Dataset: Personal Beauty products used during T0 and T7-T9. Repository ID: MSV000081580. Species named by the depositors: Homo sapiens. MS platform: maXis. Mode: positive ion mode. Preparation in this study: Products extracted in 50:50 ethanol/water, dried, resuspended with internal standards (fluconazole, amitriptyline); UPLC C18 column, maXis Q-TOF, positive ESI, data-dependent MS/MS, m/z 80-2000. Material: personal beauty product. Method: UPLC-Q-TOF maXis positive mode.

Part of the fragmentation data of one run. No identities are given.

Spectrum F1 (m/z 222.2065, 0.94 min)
m/z 93.054 100; 113.131 22; 113.147 16; 131.975 55; 140.082 23; 141.954 56; 159.975 57; 174.991 53; 196.007 48; 204.964 53; 205.174 52; 207.187 34.

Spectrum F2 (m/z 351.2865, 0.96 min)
m/z 111.849 27; 142.125 80; 155.184 35; 160.076 31; 160.134 84; 161.136 40; 171.139 24; 191.054 25; 195.009 21; 218.176 52; 218.221 35; 232.017 28; 237.071 20; 244.888 25; 303.051 25; 304.108 7; 304.198 9; 304.777 14; 305.114 28; 321.058 28; 322.977 24; 323.949 35; 327.174 21; 351.284 100.

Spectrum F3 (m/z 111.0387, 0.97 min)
m/z 79.022 33; 84.044 19; 87.002 76; 90.005 19; 95.024 71; 96.011 100; 99.013 68.

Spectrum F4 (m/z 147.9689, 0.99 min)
m/z 105.038 92; 119.063 100; 130.050 53; 147.967 92.

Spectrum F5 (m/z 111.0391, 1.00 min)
m/z 74.977 74; 87.000 93; 92.947 69; 96.011 100; 100.066 60; 111.036 66.

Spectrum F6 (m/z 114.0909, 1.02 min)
m/z 81.017 39; 114.092 100.

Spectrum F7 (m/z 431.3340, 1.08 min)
m/z 158.087 50; 194.962 33; 223.167 25; 227.160 100; 228.164 36; 232.087 29; 263.022 40; 293.180 11; 316.132 32; 333.101 23; 354.998 44; 383.222 36; 392.166 25.

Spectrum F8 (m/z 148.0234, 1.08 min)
m/z 80.988 79; 87.044 74; 104.008 93; 115.005 100.

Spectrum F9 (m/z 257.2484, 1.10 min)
m/z 113.095 100; 128.148 14; 159.134 91; 163.093 100; 235.995 96; 241.126 55.

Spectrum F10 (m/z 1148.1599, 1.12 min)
m/z 157.089 34; 159.089 24; 225.138 24; 227.102 20; 227.162 100; 228.162 50; 229.135 39; 365.028 28; 515.045 17; 581.510 9; 707.924 29; 745.998 9; 770.583 12; 777.031 12; 780.231 16; 808.775 29; 894.208 17; 905.162 14; 921.914 23; 924.015 25; 944.005 14; 944.896 14; 960.814 27; 1106.658 13; 1126.547 19.

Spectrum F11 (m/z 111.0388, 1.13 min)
m/z 88.023 44; 89.502 31; 97.027 46; 98.513 100; 98.799 17; 99.015 80; 99.530 33.

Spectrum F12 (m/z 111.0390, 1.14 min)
m/z 74.984 40; 87.001 35; 88.025 100; 96.007 56; 97.007 48; 99.011 50; 99.935 15; 111.041 37.
